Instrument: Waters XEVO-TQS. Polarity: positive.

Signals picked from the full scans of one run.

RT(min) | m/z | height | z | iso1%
0.58 | 516.426 | 1.3e8 | - | -
0.58 | 516.362 | 1.3e8 | - | -
0.58 | 536.909 | 1.3e8 | - | -
0.58 | 516.298 | 1.3e8 | - | -
0.58 | 516.234 | 1.3e8 | - | -
0.58 | 516.170 | 1.3e8 | - | -
0.58 | 516.106 | 1.3e8 | - | -
0.58 | 516.042 | 1.3e8 | - | -
0.58 | 515.914 | 1.3e8 | - | -
0.58 | 515.850 | 1.3e8 | - | -
0.58 | 515.786 | 1.3e8 | - | -
0.58 | 515.978 | 1.3e8 | - | -
0.58 | 516.618 | 1.3e8 | - | -
0.58 | 516.554 | 1.3e8 | - | -
0.58 | 516.682 | 1.3e8 | - | -
0.58 | 516.746 | 1.3e8 | - | -
0.58 | 516.490 | 1.3e8 | - | -
0.58 | 609.945 | 1.3e8 | - | -
0.58 | 609.817 | 1.2e8 | - | -
0.58 | 610.201 | 1.1e8 | - | -
0.58 | 684.771 | 1.0e8 | - | -
0.58 | 685.091 | 1.0e8 | - | -
0.58 | 610.393 | 9.9e7 | - | -
0.58 | 685.027 | 9.8e7 | - | -
0.58 | 610.969 | 8.2e7 | - | -
0.58 | 610.713 | 7.9e7 | - | -
0.58 | 610.521 | 7.9e7 | - | -
0.58 | 685.603 | 7.9e7 | - | -
0.58 | 610.777 | 7.7e7 | - | -
0.58 | 610.649 | 7.3e7 | - | -
0.58 | 611.097 | 7.2e7 | - | -
0.58 | 611.161 | 6.9e7 | - | -
0.58 | 609.433 | 6.7e7 | - | -
0.58 | 535.949 | 6.4e7 | - | -
0.58 | 536.013 | 6.3e7 | - | -
0.60 | 537.677 | 1.3e8 | - | -
0.60 | 537.742 | 1.3e8 | - | -
0.60 | 537.805 | 1.3e8 | - | -
0.60 | 537.869 | 1.3e8 | - | -
0.60 | 537.934 | 1.3e8 | - | -
0.60 | 537.998 | 1.3e8 | - | -
0.60 | 538.061 | 1.3e8 | - | -
0.60 | 538.126 | 1.3e8 | - | -
0.60 | 538.190 | 1.3e8 | - | -
0.60 | 538.254 | 1.3e8 | - | -
0.60 | 538.318 | 1.3e8 | - | -
0.60 | 538.382 | 1.3e8 | - | -
0.60 | 537.613 | 1.3e8 | - | -
0.60 | 537.549 | 1.3e8 | - | -
0.60 | 537.421 | 1.3e8 | - | -
0.60 | 537.485 | 1.3e8 | - | -
0.60 | 553.360 | 1.3e8 | - | -
0.60 | 553.424 | 1.3e8 | - | -
0.60 | 553.232 | 1.3e8 | - | -
0.60 | 538.446 | 1.3e8 | - | -
0.60 | 538.510 | 1.3e8 | - | -
0.60 | 553.040 | 1.3e8 | - | -
0.60 | 553.104 | 1.3e8 | - | -
0.60 | 553.168 | 1.3e8 | - | -
0.60 | 552.976 | 1.3e8 | - | -
0.60 | 536.717 | 1.3e8 | - | -
0.60 | 536.781 | 1.3e8 | - | -
0.60 | 536.653 | 1.3e8 | - | -
0.60 | 536.845 | 1.3e8 | - | -
0.60 | 609.753 | 1.3e8 | - | -
0.60 | 609.881 | 1.2e8 | - | -
0.60 | 610.137 | 1.2e8 | - | -
0.60 | 610.073 | 1.2e8 | - | -
0.60 | 610.009 | 1.2e8 | - | -
0.60 | 609.689 | 1.1e8 | - | -
0.60 | 609.625 | 1.1e8 | - | -
0.60 | 610.265 | 1.1e8 | - | -
0.60 | 684.963 | 1.0e8 | - | -
0.60 | 684.835 | 9.9e7 | - | -
0.60 | 609.561 | 9.7e7 | - | -
0.60 | 685.155 | 9.2e7 | - | -
0.60 | 685.283 | 8.9e7 | - | -
0.60 | 610.329 | 8.7e7 | - | -
0.60 | 685.219 | 8.7e7 | - | -
0.60 | 685.347 | 8.4e7 | - | -
0.60 | 610.457 | 8.4e7 | - | -
0.60 | 609.497 | 8.3e7 | - | -
0.60 | 685.411 | 8.3e7 | - | -
0.60 | 685.475 | 8.2e7 | - | -
0.60 | 685.539 | 7.9e7 | - | -
0.60 | 610.841 | 7.7e7 | - | -
0.60 | 611.033 | 7.7e7 | - | -
0.60 | 685.731 | 7.5e7 | - | -
0.60 | 610.905 | 7.5e7 | - | -
0.60 | 685.667 | 7.4e7 | - | -
0.60 | 610.585 | 7.3e7 | - | -
0.60 | 686.179 | 6.7e7 | - | -
0.60 | 536.077 | 5.3e7 | - | -
0.64 | 415.350 | 1.3e8 | - | -
0.64 | 415.222 | 1.3e8 | - | -
0.64 | 415.158 | 1.3e8 | - | -
0.64 | 415.094 | 1.3e8 | - | -
0.64 | 415.030 | 1.3e8 | - | -
0.64 | 414.902 | 1.3e8 | - | -
0.64 | 414.966 | 1.3e8 | - | -
0.64 | 415.286 | 1.3e8 | - | -
0.65 | 388.208 | 3.9e7 | - | -
0.65 | 388.336 | 3.6e7 | - | -
0.65 | 388.400 | 3.6e7 | - | -
0.65 | 388.016 | 3.5e7 | - | -
0.67 | 832.434 | 2.6e7 | - | -
0.69 | 487.749 | 3.1e7 | - | -
0.69 | 240.266 | 3.1e7 | - | -
0.69 | 831.794 | 2.9e7 | - | -
0.69 | 240.394 | 2.7e7 | - | -
0.69 | 240.074 | 2.7e7 | - | -
0.69 | 388.528 | 2.6e7 | - | -
0.69 | 487.813 | 2.4e7 | - | -
0.69 | 831.474 | 2.2e7 | - | -
0.69 | 570.387 | 2.0e7 | - | -
0.69 | 570.131 | 2.0e7 | - | -
0.69 | 570.515 | 1.8e7 | - | -
0.69 | 831.410 | 1.8e7 | - | -
0.69 | 326.305 | 1.7e7 | - | -
0.71 | 485.764 | 4.2e7 | - | -
0.71 | 832.178 | 2.6e7 | - | -
0.71 | 460.223 | 2.0e7 | - | -
0.71 | 326.177 | 1.9e7 | - | -
0.71 | 542.094 | 1.8e7 | - | -
0.72 | 460.352 | 2.2e7 | - | -
0.72 | 402.227 | 1.7e7 | - | -
0.72 | 402.291 | 1.7e7 | - | -
0.72 | 326.241 | 1.6e7 | - | -
0.74 | 459.839 | 2.9e7 | - | -
0.74 | 239.882 | 2.2e7 | - | -
0.74 | 460.095 | 2.1e7 | - | -
0.74 | 536.205 | 1.7e7 | - | -
0.76 | 240.138 | 2.6e7 | - | -
0.78 | 362.730 | 2.1e7 | - | -
0.78 | 487.877 | 1.9e7 | - | -
0.79 | 139.945 | 1.7e7 | - | -
0.81 | 542.414 | 1.8e7 | - | -
0.81 | 536.141 | 1.8e7 | - | -
0.83 | 362.666 | 3.3e7 | - | -
0.83 | 326.369 | 1.7e7 | - | -
0.83 | 326.113 | 1.7e7 | - | -
0.83 | 326.049 | 1.7e7 | - | -
0.85 | 460.287 | 2.0e7 | - | -
0.85 | 570.003 | 1.7e7 | - | -
0.86 | 686.371 | 1.8e7 | - | -
0.88 | 833.778 | 2.0e7 | - | -
0.90 | 460.543 | 1.8e7 | - | -
0.90 | 402.163 | 1.6e7 | - | -
0.92 | 513.737 | 3.8e7 | - | -
0.93 | 460.415 | 2.0e7 | - | -
0.95 | 459.903 | 2.3e7 | - | -
0.97 | 305.628 | 2.4e7 | - | -
0.99 | 832.818 | 2.3e7 | - | -
1.04 | 831.602 | 2.3e7 | - | -
1.04 | 542.286 | 1.8e7 | - | -
1.06 | 459.967 | 2.1e7 | - | -
1.06 | 460.480 | 1.9e7 | - | -
1.08 | 359.594 | 2.9e7 | - | -
1.08 | 833.586 | 2.0e7 | - | -
1.08 | 570.643 | 1.7e7 | - | -
1.09 | 834.162 | 1.9e7 | - | -
1.11 | 535.693 | 1.7e7 | - | -
1.11 | 326.498 | 1.7e7 | - | -
1.13 | 460.159 | 1.9e7 | - | -
1.15 | 535.757 | 1.7e7 | - | -
1.18 | 303.644 | 3.1e7 | - | -
1.22 | 833.458 | 2.1e7 | - | -
1.22 | 239.818 | 1.9e7 | - | -
1.23 | 834.226 | 1.7e7 | - | -
1.27 | 833.266 | 2.1e7 | - | -
1.32 | 833.842 | 2.1e7 | - | -
1.32 | 834.098 | 1.8e7 | - | -
1.38 | 239.946 | 2.5e7 | - | -
1.45 | 831.666 | 2.5e7 | - | -
1.45 | 833.010 | 2.2e7 | - | -
1.46 | 832.754 | 2.5e7 | - | -
1.46 | 833.202 | 2.1e7 | - | -
1.46 | 460.031 | 1.9e7 | - | -
1.48 | 831.858 | 2.8e7 | - | -
1.50 | 686.435 | 1.8e7 | - | -
1.55 | 570.451 | 2.0e7 | - | -
1.59 | 833.650 | 2.1e7 | - | -
1.62 | 240.010 | 2.6e7 | - | -
1.62 | 834.034 | 1.9e7 | - | -
1.64 | 832.946 | 2.4e7 | - | -
1.64 | 240.522 | 2.0e7 | - | -
1.64 | 402.355 | 1.6e7 | - | -
1.66 | 832.306 | 2.7e7 | - | -
1.66 | 542.158 | 1.9e7 | - | -
1.71 | 833.330 | 2.1e7 | - | -
1.73 | 832.626 | 2.4e7 | - | -
1.89 | 833.970 | 2.0e7 | - | -
1.89 | 833.394 | 1.9e7 | - | -
1.89 | 268.498 | 1.8e7 | - | -
1.92 | 832.562 | 2.4e7 | - | -
1.92 | 833.714 | 2.0e7 | - | -
1.94 | 832.370 | 2.6e7 | - | -
2.05 | 388.656 | 1.6e7 | - | -
2.28 | 833.522 | 2.1e7 | - | -
3.69 | 144.939 | 1.8e7 | - | -
